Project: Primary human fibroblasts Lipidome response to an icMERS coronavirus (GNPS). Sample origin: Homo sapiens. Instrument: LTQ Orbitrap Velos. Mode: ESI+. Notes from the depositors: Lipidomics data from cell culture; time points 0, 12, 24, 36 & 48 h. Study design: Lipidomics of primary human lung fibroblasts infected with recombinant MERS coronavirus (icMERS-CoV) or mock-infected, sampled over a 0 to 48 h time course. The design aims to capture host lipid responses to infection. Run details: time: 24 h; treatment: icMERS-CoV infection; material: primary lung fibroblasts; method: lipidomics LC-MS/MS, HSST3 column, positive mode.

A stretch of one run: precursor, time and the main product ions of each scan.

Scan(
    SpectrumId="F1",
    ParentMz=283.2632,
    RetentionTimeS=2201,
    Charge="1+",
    m_z=[89.069, 97.085, 123.137, 133.057, 135.136, 151.142, 177.203, 185.218, 209.121, 223.052, 225.191, 227.236, 237.214, 239.213, 247.172, 248.213, 265.220, 266.280],
    intensity=[4, 4, 4, 4, 5, 4, 8, 3, 4, 10, 8, 5, 8, 4, 26, 13, 100, 20]
)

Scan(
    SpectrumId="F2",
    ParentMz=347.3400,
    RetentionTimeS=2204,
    m_z=[123.123, 135.054, 149.063, 151.142, 163.208, 165.181, 175.210, 189.161, 203.203, 217.210, 231.214, 233.279, 259.300, 273.336, 287.242, 291.326, 329.343, 330.348],
    intensity=[14, 45, 52, 9, 11, 12, 32, 13, 60, 19, 11, 9, 10, 10, 7, 6, 100, 11]
)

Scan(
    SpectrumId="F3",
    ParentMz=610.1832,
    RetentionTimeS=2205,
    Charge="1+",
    m_z=[149.045, 167.055, 221.084, 225.043, 239.094, 266.999, 281.051, 285.009, 299.061, 344.976, 355.069, 400.984, 415.036, 418.994, 489.055],
    intensity=[17, 5, 26, 3, 18, 4, 14, 28, 23, 5, 100, 11, 11, 7, 3]
)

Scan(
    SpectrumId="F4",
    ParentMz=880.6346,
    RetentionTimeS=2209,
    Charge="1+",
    m_z=[227.135, 227.857, 487.362, 531.309, 793.668, 862.758, 863.686],
    intensity=[100, 2, 5, 3, 3, 4, 20]
)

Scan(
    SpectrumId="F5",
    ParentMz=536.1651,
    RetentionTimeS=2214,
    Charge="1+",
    m_z=[104.107, 147.065, 149.045, 167.055, 221.084, 223.063, 225.043, 239.094, 281.051, 299.061, 311.294, 326.965, 341.017, 344.975, 355.069, 359.028, 415.036, 503.107],
    intensity=[2, 3, 52, 15, 11, 11, 4, 7, 60, 100, 2, 5, 8, 20, 3, 15, 46, 3]
)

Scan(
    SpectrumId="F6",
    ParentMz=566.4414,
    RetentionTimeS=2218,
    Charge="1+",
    m_z=[311.257, 366.396, 369.348, 435.320, 477.245, 493.285, 506.466, 507.546, 508.472, 511.350, 530.004, 530.902, 531.510, 537.267, 547.582, 548.507, 549.492, 550.234],
    intensity=[9, 8, 84, 8, 7, 8, 18, 12, 16, 10, 12, 12, 15, 10, 13, 96, 100, 10]
)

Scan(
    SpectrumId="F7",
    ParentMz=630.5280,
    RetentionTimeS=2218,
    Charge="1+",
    m_z=[140.107, 363.273, 364.278, 365.283, 390.293, 431.334, 432.338, 433.342, 475.398, 476.403, 477.407, 502.416, 518.402, 519.406, 545.466, 559.487, 616.508, 630.524],
    intensity=[6, 11, 17, 7, 6, 5, 25, 22, 13, 47, 56, 9, 37, 100, 12, 8, 5, 21]
)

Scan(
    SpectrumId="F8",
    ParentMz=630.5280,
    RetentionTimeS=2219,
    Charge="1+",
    m_z=[364.361, 432.445, 433.429, 463.511, 475.498, 476.535, 477.508, 489.568, 517.555, 518.520, 519.494, 544.661, 545.590, 613.539, 614.565, 616.690],
    intensity=[2, 6, 5, 2, 3, 9, 8, 3, 3, 39, 100, 3, 7, 6, 2, 3]
)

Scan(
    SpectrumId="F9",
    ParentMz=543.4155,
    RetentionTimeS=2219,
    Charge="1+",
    m_z=[123.116, 225.067, 281.130, 341.323, 342.325, 347.176, 375.172, 431.234, 431.339, 487.296, 500.402],
    intensity=[2, 7, 22, 2, 3, 6, 4, 74, 6, 100, 2]
)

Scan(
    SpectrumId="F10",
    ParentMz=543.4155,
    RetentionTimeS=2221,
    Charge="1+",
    m_z=[281.140, 431.474, 483.439, 485.418, 487.361, 488.149, 500.502, 525.434, 526.315],
    intensity=[3, 9, 3, 2, 100, 3, 5, 14, 7]
)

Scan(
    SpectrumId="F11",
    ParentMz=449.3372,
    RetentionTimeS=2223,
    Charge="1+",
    m_z=[123.080, 193.223, 333.406, 347.339, 349.414, 375.443, 389.368, 391.442, 393.271, 404.709, 405.462, 413.372, 417.461, 419.500, 421.312, 431.426, 432.397, 433.156],
    intensity=[6, 3, 3, 3, 6, 5, 12, 5, 6, 2, 5, 9, 7, 3, 3, 100, 7, 6]
)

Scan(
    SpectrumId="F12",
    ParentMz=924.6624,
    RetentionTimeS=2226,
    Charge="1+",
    m_z=[111.044, 171.137, 227.200, 283.262],
    intensity=[3, 17, 100, 16]
)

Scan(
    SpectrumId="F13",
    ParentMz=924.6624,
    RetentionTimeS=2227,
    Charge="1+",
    m_z=[227.156, 255.168, 283.212, 665.754, 906.830, 907.796],
    intensity=[100, 2, 30, 2, 5, 18]
)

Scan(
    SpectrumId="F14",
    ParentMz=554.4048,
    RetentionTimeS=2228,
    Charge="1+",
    m_z=[441.387, 453.503, 469.420, 477.522, 480.564, 491.595, 494.522, 495.570, 496.580, 498.512, 501.326, 509.713, 519.456, 522.456, 535.611, 536.589, 537.528, 538.462],
    intensity=[12, 31, 9, 13, 9, 9, 17, 10, 17, 7, 6, 8, 35, 7, 22, 100, 98, 7]
)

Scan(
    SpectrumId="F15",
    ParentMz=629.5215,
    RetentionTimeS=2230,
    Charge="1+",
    m_z=[363.273, 431.336, 444.344, 461.334, 475.398, 487.398, 500.405, 517.396, 543.460, 556.468, 557.476, 614.498, 629.520],
    intensity=[2, 19, 1, 2, 7, 3, 1, 36, 7, 1, 1, 2, 100]
)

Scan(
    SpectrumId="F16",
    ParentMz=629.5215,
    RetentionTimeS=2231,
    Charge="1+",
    m_z=[364.316, 431.401, 461.398, 475.488, 487.474, 517.464, 543.524],
    intensity=[3, 20, 5, 5, 7, 100, 15]
)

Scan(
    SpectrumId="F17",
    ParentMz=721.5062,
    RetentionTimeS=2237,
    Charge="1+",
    m_z=[184.167, 309.355, 468.516, 571.458, 589.522, 597.703, 636.599, 645.648, 647.582, 661.795, 663.093, 663.769, 677.714, 689.661, 703.071, 703.753, 704.632, 710.068],
    intensity=[18, 10, 11, 100, 13, 12, 10, 9, 11, 22, 15, 11, 12, 9, 16, 65, 24, 24]
)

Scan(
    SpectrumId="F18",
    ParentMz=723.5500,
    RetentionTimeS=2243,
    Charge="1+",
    m_z=[123.041, 133.086, 146.981, 184.073, 195.963, 201.085, 211.093, 255.119, 281.113, 435.234, 505.351, 535.390, 535.873, 603.534, 625.511, 629.517, 691.472, 705.711],
    intensity=[5, 12, 9, 31, 3, 4, 5, 6, 3, 5, 14, 6, 3, 7, 5, 17, 100, 3]
)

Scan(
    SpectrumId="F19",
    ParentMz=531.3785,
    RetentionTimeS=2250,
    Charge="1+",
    m_z=[227.132, 269.125, 325.255, 391.365, 419.368, 443.394, 457.382, 471.255, 473.324, 474.379, 475.317, 485.524, 489.392, 495.472, 496.273, 499.482, 513.447, 514.459],
    intensity=[3, 3, 8, 3, 10, 4, 6, 9, 9, 18, 100, 3, 6, 11, 3, 4, 62, 15]
)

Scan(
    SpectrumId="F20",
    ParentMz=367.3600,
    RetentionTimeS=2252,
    m_z=[111.146, 123.085, 137.064, 157.043, 163.159, 165.162, 181.186, 191.142, 255.219, 283.332, 291.323, 297.294, 307.256, 311.210, 331.328, 335.415, 339.343, 349.340],
    intensity=[5, 13, 14, 5, 4, 5, 5, 5, 5, 4, 10, 6, 5, 32, 19, 7, 10, 100]
)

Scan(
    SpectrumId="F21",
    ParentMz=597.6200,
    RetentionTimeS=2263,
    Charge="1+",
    m_z=[91.054, 91.898, 123.041, 133.085, 195.101, 227.201, 236.984, 255.231, 290.948, 298.309, 299.312, 300.317, 378.411, 400.825, 430.709, 551.799, 588.297],
    intensity=[76, 17, 19, 61, 22, 45, 15, 31, 16, 71, 100, 78, 25, 21, 17, 16, 22]
)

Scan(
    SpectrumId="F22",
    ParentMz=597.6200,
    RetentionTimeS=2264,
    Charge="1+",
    m_z=[298.314, 299.291, 300.286, 539.497, 579.516, 580.605],
    intensity=[54, 100, 51, 2, 8, 11]
)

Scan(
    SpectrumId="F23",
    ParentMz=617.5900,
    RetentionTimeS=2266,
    m_z=[227.144, 228.126, 255.266, 283.269, 320.289, 341.029, 421.031, 505.469, 532.436, 557.388, 558.367, 559.348, 561.443, 573.613, 585.573, 599.570, 600.392, 609.079],
    intensity=[83, 10, 100, 6, 24, 5, 5, 9, 5, 7, 4, 11, 6, 8, 6, 22, 7, 7]
)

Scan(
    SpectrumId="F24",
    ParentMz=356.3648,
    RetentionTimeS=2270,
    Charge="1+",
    m_z=[104.097, 225.118, 267.099, 268.110, 269.016, 295.358, 296.310, 297.245, 300.303, 310.272, 311.186, 314.354, 321.324, 322.311, 325.341, 328.353, 338.359, 339.241],
    intensity=[6, 3, 5, 8, 4, 10, 13, 6, 25, 9, 4, 4, 3, 3, 4, 6, 100, 32]
)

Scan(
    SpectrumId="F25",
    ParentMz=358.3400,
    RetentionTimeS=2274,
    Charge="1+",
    m_z=[109.101, 116.052, 285.334, 287.003, 296.330, 298.310, 339.348, 339.377, 340.356],
    intensity=[2, 3, 4, 2, 100, 3, 4, 4, 6]
)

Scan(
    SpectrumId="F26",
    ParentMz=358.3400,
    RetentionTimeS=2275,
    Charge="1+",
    m_z=[246.182, 296.310, 298.318, 313.360, 323.176, 340.341, 341.322],
    intensity=[2, 22, 100, 6, 4, 50, 11]
)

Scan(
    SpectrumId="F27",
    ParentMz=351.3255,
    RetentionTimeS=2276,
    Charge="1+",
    m_z=[95.085, 97.101, 109.101, 111.117, 113.060, 123.117, 137.096, 137.132, 151.148, 165.163, 179.142, 183.137, 207.174, 221.189, 249.221, 322.346, 323.349, 333.315],
    intensity=[78, 55, 100, 55, 25, 99, 26, 84, 42, 29, 26, 33, 26, 25, 26, 30, 31, 83]
)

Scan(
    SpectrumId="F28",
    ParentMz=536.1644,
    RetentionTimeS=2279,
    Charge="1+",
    m_z=[147.065, 149.044, 167.055, 221.084, 223.063, 225.042, 239.094, 281.050, 299.061, 326.965, 341.017, 344.975, 355.068, 359.028, 415.035, 503.105],
    intensity=[3, 49, 15, 10, 10, 3, 6, 59, 100, 5, 9, 21, 2, 16, 46, 3]
)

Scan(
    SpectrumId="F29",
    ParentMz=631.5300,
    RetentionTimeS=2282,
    m_z=[334.301, 364.348, 431.393, 432.341, 433.379, 462.350, 463.321, 476.524, 477.452, 488.449, 489.428, 517.481, 518.465, 519.451, 544.520, 545.577, 613.485],
    intensity=[3, 3, 3, 10, 9, 3, 3, 4, 4, 3, 6, 6, 44, 100, 3, 14, 7]
)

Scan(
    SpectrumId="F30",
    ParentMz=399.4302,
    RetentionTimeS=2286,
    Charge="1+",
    m_z=[129.019, 199.009, 217.182, 231.149, 255.126, 267.176, 273.165, 287.236, 299.134, 300.198, 311.267, 339.324, 343.059, 353.421, 357.393, 363.404, 381.309, 382.358],
    intensity=[5, 16, 3, 5, 59, 4, 19, 3, 100, 6, 9, 13, 9, 9, 6, 5, 84, 8]
)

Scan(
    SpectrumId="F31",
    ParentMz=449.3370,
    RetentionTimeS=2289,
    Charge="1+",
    m_z=[109.110, 123.162, 149.132, 191.170, 375.242, 389.408, 390.337, 391.427, 393.369, 401.385, 403.412, 405.441, 413.439, 417.438, 419.479, 431.399, 432.282, 433.145],
    intensity=[3, 3, 3, 3, 4, 12, 4, 10, 5, 3, 5, 4, 9, 6, 12, 100, 8, 7]
)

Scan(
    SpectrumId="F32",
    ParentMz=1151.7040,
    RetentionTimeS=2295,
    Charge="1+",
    m_z=[558.659, 698.868, 727.767, 737.552, 819.751, 838.791, 849.234, 850.902, 858.945, 949.796, 979.548, 981.965, 992.741, 1034.498, 1066.785, 1090.818, 1101.145, 1133.858],
    intensity=[55, 100, 44, 57, 77, 42, 58, 53, 51, 53, 64, 43, 44, 49, 97, 52, 75, 61]
)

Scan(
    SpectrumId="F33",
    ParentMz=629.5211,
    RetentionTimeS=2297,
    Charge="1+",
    m_z=[363.273, 364.281, 431.335, 461.333, 475.398, 487.397, 500.405, 517.396, 543.460, 556.468, 557.474, 614.497, 629.520],
    intensity=[2, 1, 21, 3, 7, 3, 1, 39, 8, 1, 1, 2, 100]
)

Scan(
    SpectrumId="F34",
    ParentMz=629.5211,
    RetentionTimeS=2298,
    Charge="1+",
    m_z=[364.317, 431.379, 461.394, 475.458, 517.470, 543.535, 599.683, 612.626],
    intensity=[4, 20, 5, 4, 100, 16, 2, 3]
)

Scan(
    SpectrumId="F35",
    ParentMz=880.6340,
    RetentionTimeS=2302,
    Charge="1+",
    m_z=[111.044, 171.137, 227.200, 255.231, 283.262],
    intensity=[3, 14, 100, 2, 15]
)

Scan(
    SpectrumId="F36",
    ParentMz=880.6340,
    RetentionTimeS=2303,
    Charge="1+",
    m_z=[227.195, 255.258, 283.273, 793.543, 795.626, 862.703, 863.755],
    intensity=[100, 3, 23, 6, 2, 4, 15]
)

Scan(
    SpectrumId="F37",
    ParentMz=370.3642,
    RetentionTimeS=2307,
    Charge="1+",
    m_z=[124.056, 323.379, 325.387, 334.378, 335.392, 352.403, 353.389],
    intensity=[4, 6, 3, 12, 3, 100, 7]
)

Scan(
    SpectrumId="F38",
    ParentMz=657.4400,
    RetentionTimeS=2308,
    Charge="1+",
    m_z=[425.346, 537.594, 559.412, 572.429, 581.114, 581.793, 583.424, 585.626, 597.497, 598.674, 599.512, 601.446, 610.547, 622.496, 625.487, 639.627, 640.586, 645.586],
    intensity=[8, 20, 14, 12, 10, 10, 12, 9, 16, 11, 27, 10, 11, 21, 9, 100, 70, 12]
)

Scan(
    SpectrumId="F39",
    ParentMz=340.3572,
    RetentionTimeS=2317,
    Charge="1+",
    m_z=[242.191, 270.323, 280.290, 282.274, 298.333, 304.338, 310.328, 312.335, 313.101, 322.283, 323.185],
    intensity=[3, 3, 3, 3, 3, 3, 8, 100, 3, 16, 6]
)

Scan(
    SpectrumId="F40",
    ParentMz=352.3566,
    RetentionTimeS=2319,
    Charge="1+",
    m_z=[109.140, 123.085, 125.164, 143.104, 167.154, 191.205, 227.168, 239.179, 241.231, 255.223, 295.266, 297.330, 309.277, 317.363, 321.356, 335.291, 336.283, 352.353],
    intensity=[2, 2, 2, 2, 3, 3, 2, 5, 2, 2, 3, 2, 2, 8, 2, 37, 3, 100]
)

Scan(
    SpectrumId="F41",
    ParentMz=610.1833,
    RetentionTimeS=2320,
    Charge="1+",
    m_z=[149.045, 167.055, 221.084, 225.043, 239.094, 266.998, 281.051, 285.009, 299.061, 344.976, 355.069, 400.984, 415.036, 418.994, 489.055],
    intensity=[16, 5, 25, 2, 16, 3, 13, 26, 21, 5, 100, 11, 10, 7, 2]
)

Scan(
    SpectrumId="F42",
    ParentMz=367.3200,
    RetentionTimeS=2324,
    m_z=[123.140, 137.140, 149.053, 191.091, 227.232, 241.229, 254.251, 255.268, 268.308, 269.233, 283.266, 307.220, 309.314, 311.200, 321.303, 331.331, 339.394, 349.314],
    intensity=[9, 6, 6, 9, 6, 9, 6, 7, 6, 6, 8, 5, 10, 10, 6, 27, 8, 100]
)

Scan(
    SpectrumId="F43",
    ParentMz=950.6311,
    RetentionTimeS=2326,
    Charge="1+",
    m_z=[124.956, 171.137, 219.173, 221.117, 259.168, 286.990, 287.995, 299.759, 309.278, 372.004, 441.977, 530.077, 600.996, 654.429, 803.056, 811.412, 896.778],
    intensity=[4, 100, 5, 10, 6, 53, 8, 4, 76, 4, 4, 4, 5, 6, 5, 5, 5]
)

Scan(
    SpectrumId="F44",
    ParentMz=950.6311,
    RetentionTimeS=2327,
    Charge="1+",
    m_z=[259.251, 287.030, 309.318, 637.558, 709.511, 747.533, 765.503, 785.699, 803.611, 821.579, 841.674, 859.479, 865.609, 877.644, 897.810, 915.839, 932.762, 933.802],
    intensity=[12, 7, 27, 7, 18, 18, 65, 16, 35, 100, 34, 21, 7, 12, 57, 26, 19, 14]
)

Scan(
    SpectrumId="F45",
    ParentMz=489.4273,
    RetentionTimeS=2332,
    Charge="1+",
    m_z=[328.384, 377.312, 401.236, 413.438, 415.307, 429.502, 431.439, 432.348, 433.333, 443.454, 445.322, 446.264, 453.484, 457.352, 459.679, 471.468, 472.481, 481.047],
    intensity=[5, 11, 8, 5, 5, 9, 14, 16, 100, 7, 7, 5, 5, 5, 5, 97, 29, 7]
)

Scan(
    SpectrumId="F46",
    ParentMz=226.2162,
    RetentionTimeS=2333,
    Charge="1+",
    m_z=[86.091, 100.140, 122.064, 124.156, 138.145, 141.136, 142.078, 148.109, 154.136, 155.154, 165.174, 166.108, 167.172, 169.111, 170.087, 198.229, 208.189, 209.114],
    intensity=[15, 12, 4, 4, 2, 19, 3, 2, 5, 4, 3, 42, 100, 3, 4, 4, 23, 20]
)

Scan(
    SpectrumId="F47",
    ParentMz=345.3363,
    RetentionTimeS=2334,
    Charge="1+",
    m_z=[95.085, 109.101, 111.116, 121.100, 123.041, 123.116, 135.080, 135.116, 149.059, 149.132, 159.079, 163.147, 177.162, 187.111, 197.078, 201.127, 327.234, 327.267],
    intensity=[94, 97, 55, 76, 62, 100, 83, 90, 67, 65, 54, 79, 77, 50, 64, 74, 67, 97]
)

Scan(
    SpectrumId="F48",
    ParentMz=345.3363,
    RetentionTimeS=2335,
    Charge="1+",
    m_z=[75.063, 93.116, 97.109, 122.986, 135.160, 179.214, 217.276, 227.249, 247.304, 253.226, 271.262, 275.250, 285.173, 287.322, 302.168, 327.303, 328.320, 329.221],
    intensity=[11, 52, 2, 3, 3, 3, 2, 2, 4, 6, 7, 3, 10, 3, 2, 100, 6, 5]
)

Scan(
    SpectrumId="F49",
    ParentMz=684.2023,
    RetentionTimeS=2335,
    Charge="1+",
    m_z=[149.044, 167.055, 221.084, 223.063, 225.042, 239.094, 266.998, 281.050, 285.009, 299.061, 324.985, 341.017, 342.997, 355.069, 359.028, 400.985, 418.994, 429.089],
    intensity=[46, 14, 34, 6, 40, 23, 5, 12, 37, 23, 7, 51, 5, 30, 100, 11, 9, 7]
)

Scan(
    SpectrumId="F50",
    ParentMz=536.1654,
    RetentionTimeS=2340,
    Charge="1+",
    m_z=[147.065, 149.044, 167.055, 221.084, 223.063, 225.042, 239.094, 281.050, 299.061, 326.964, 341.017, 344.975, 355.069, 359.028, 415.036, 503.107],
    intensity=[3, 51, 15, 10, 10, 4, 6, 61, 100, 5, 9, 20, 3, 17, 47, 3]
)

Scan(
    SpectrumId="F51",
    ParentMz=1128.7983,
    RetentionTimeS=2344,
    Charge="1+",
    m_z=[227.190, 255.228, 271.221, 299.328, 359.239, 387.375, 487.524, 515.422, 601.700, 663.560, 735.545, 857.735, 883.730, 929.893, 1110.820, 1111.884],
    intensity=[19, 100, 3, 2, 3, 4, 3, 2, 2, 3, 3, 3, 2, 2, 5, 44]
)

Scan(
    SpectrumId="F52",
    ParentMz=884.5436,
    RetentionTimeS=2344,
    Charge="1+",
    m_z=[106.053, 106.887, 134.960, 171.137, 184.073, 199.169, 223.972, 227.200, 231.294, 255.233, 275.967, 283.262, 404.087, 797.506, 851.292],
    intensity=[4, 6, 4, 9, 20, 6, 5, 100, 4, 9, 5, 9, 4, 28, 4]
)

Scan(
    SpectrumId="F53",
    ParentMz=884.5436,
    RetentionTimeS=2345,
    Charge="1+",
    m_z=[227.274, 483.305, 509.386, 624.662, 699.504, 783.669, 797.778, 799.605, 808.634, 809.732, 810.668, 825.002, 825.778, 826.674, 850.587, 866.702, 867.814, 875.486],
    intensity=[27, 18, 13, 21, 15, 23, 90, 20, 11, 19, 15, 18, 34, 14, 11, 100, 30, 14]
)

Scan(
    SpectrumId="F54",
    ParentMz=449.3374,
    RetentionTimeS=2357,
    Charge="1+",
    m_z=[165.116, 267.252, 281.286, 321.349, 362.409, 370.111, 371.233, 389.409, 391.463, 393.298, 403.409, 405.379, 413.403, 417.358, 419.480, 431.377, 432.387, 433.199],
    intensity=[3, 3, 3, 3, 3, 4, 17, 10, 8, 4, 4, 3, 11, 4, 40, 100, 11, 4]
)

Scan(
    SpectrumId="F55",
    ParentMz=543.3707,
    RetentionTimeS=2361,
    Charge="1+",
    m_z=[351.409, 367.400, 426.704, 431.402, 469.384, 483.486, 485.471, 486.525, 487.518, 497.501, 498.704, 507.497, 508.452, 511.498, 524.638, 525.501, 526.497, 535.021],
    intensity=[5, 5, 6, 7, 8, 13, 21, 5, 36, 11, 5, 10, 16, 6, 9, 100, 38, 13]
)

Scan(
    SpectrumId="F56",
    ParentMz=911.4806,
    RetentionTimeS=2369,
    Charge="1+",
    m_z=[124.937, 171.137, 176.992, 198.973, 227.200, 309.278, 310.282, 373.210, 407.254, 509.202, 527.212, 561.258, 583.238, 911.478],
    intensity=[1, 2, 2, 1, 3, 2, 1, 2, 1, 26, 19, 1, 2, 100]
)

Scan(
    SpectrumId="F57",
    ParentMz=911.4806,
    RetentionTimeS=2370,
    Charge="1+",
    m_z=[509.272, 510.299, 527.378, 893.609],
    intensity=[100, 22, 3, 4]
)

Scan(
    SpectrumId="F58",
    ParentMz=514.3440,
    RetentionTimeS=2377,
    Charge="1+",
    m_z=[402.281, 458.359, 459.292, 496.536, 497.457],
    intensity=[18, 100, 2, 3, 5]
)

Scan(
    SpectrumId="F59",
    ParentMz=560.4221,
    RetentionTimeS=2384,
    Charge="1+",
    m_z=[441.441, 442.363, 473.467, 475.517, 483.442, 498.473, 499.315, 500.493, 501.761, 502.593, 504.442, 515.329, 516.365, 525.202, 541.528, 542.486, 543.523, 552.024],
    intensity=[11, 21, 45, 10, 9, 17, 9, 19, 13, 28, 21, 15, 8, 20, 29, 100, 80, 18]
)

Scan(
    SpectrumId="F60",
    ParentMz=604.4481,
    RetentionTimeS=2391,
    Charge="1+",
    m_z=[132.097, 294.218, 473.554, 492.553, 519.295, 541.524, 543.660, 544.532, 545.464, 546.538, 558.506, 559.566, 560.875, 568.694, 569.526, 585.705, 586.576, 587.477],
    intensity=[97, 11, 13, 21, 13, 12, 12, 25, 18, 15, 11, 13, 12, 22, 11, 24, 100, 91]
)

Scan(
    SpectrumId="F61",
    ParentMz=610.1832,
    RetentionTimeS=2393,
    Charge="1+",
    m_z=[149.044, 167.055, 221.083, 225.042, 239.094, 266.998, 268.976, 281.050, 285.009, 299.061, 326.965, 339.037, 344.975, 355.069, 359.027, 400.983, 415.036, 418.994],
    intensity=[45, 13, 52, 7, 33, 12, 3, 28, 96, 48, 4, 3, 15, 100, 4, 26, 9, 18]
)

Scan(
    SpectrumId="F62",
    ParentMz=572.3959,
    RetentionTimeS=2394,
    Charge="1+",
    m_z=[100.112, 133.085, 402.217, 458.280, 514.342, 572.391],
    intensity=[7, 2, 6, 26, 100, 8]
)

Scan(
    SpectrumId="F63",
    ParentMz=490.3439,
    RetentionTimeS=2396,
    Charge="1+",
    m_z=[90.029, 122.940, 146.003, 208.936, 220.160, 223.754, 265.213, 336.361, 350.231, 361.176, 375.666, 407.487, 428.393, 440.188],
    intensity=[15, 18, 14, 17, 18, 16, 15, 100, 17, 33, 14, 15, 19, 20]
)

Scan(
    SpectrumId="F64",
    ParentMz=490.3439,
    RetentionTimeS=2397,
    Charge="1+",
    m_z=[336.413, 351.341, 353.430, 392.286, 402.110, 419.460, 430.411, 431.510, 432.439, 433.439, 434.297, 445.509, 446.526, 454.450, 455.340, 462.504, 472.545, 473.446],
    intensity=[18, 6, 6, 7, 13, 5, 12, 8, 21, 5, 16, 6, 6, 7, 16, 5, 100, 76]
)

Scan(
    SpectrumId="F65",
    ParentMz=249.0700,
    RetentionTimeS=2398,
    m_z=[118.122, 123.130, 132.108, 151.115, 155.064, 165.185, 177.121, 189.146, 191.148, 193.225, 203.173, 221.143, 231.154],
    intensity=[27, 4, 100, 3, 2, 3, 3, 3, 6, 8, 2, 3, 26]
)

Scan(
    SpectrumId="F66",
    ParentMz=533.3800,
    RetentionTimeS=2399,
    m_z=[405.375, 417.451, 418.436, 457.466, 459.469, 471.523, 473.417, 474.342, 475.499, 477.327, 487.566, 489.488, 497.363, 501.532, 514.612, 515.485, 516.416, 524.652],
    intensity=[3, 3, 2, 2, 10, 2, 84, 100, 17, 6, 4, 3, 4, 4, 5, 51, 16, 9]
)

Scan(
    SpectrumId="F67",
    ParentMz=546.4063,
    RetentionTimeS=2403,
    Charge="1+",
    m_z=[308.361, 419.487, 420.368, 427.444, 434.434, 472.550, 473.426, 476.378, 487.435, 488.682, 489.401, 490.440, 501.678, 511.468, 527.671, 528.565, 529.440, 537.682],
    intensity=[9, 4, 4, 3, 4, 9, 100, 11, 5, 5, 7, 43, 3, 7, 11, 42, 98, 3]
)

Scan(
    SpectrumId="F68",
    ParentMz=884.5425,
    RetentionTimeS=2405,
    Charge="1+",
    m_z=[499.786, 605.439, 620.554, 624.572, 628.248, 699.637, 740.677, 783.658, 797.615, 799.387, 821.591, 824.646, 826.459, 840.573, 843.066, 848.829, 866.722, 867.686],
    intensity=[15, 15, 18, 49, 15, 43, 18, 15, 57, 45, 27, 35, 20, 15, 14, 23, 100, 36]
)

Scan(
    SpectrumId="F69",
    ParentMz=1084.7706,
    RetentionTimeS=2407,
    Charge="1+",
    m_z=[227.082, 255.198, 271.220, 299.239, 359.285, 387.324, 515.571, 813.703, 1067.026, 1067.827],
    intensity=[38, 100, 2, 2, 3, 5, 2, 2, 4, 24]
)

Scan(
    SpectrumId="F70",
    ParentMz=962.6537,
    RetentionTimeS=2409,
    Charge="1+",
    m_z=[255.192, 283.327, 561.189, 746.619, 757.439, 812.860, 871.425, 872.636, 875.561, 877.926, 878.667, 902.879, 913.648, 920.055, 927.739, 930.811, 944.772, 945.746],
    intensity=[12, 31, 38, 13, 15, 22, 100, 16, 24, 30, 14, 21, 22, 17, 20, 14, 66, 63]
)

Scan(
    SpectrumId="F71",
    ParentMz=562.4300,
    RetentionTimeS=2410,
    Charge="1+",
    m_z=[362.169, 363.257, 467.223, 474.532, 475.452, 476.324, 501.370, 502.455, 503.553, 504.484, 505.436, 506.533, 516.563, 526.674, 527.349, 543.558, 544.505, 545.492],
    intensity=[6, 6, 18, 11, 35, 7, 8, 17, 12, 20, 6, 8, 9, 7, 9, 26, 100, 30]
)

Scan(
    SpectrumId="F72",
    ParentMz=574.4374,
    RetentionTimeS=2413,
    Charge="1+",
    m_z=[227.200, 255.241, 473.409, 489.409, 497.419, 500.432, 515.522, 516.416, 517.487, 518.533, 538.754, 539.519, 542.470, 555.571, 556.516, 557.430, 565.359, 566.122],
    intensity=[24, 18, 58, 14, 9, 10, 44, 100, 22, 24, 9, 10, 8, 28, 62, 33, 8, 13]
)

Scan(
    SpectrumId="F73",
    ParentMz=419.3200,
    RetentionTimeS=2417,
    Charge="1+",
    m_z=[85.113, 127.064, 149.047, 166.978, 261.158, 275.080, 279.082, 289.123, 293.170, 307.268, 361.291, 362.192, 363.212, 401.317],
    intensity=[5, 25, 5, 9, 3, 33, 2, 2, 30, 3, 4, 27, 100, 18]
)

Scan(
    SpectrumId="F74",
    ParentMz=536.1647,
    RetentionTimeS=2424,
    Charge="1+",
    m_z=[147.065, 149.044, 167.055, 221.084, 223.063, 225.042, 239.094, 281.051, 299.061, 326.965, 341.017, 344.975, 355.069, 359.028, 415.035, 503.105],
    intensity=[3, 48, 15, 9, 10, 4, 6, 59, 100, 5, 8, 20, 3, 16, 45, 3]
)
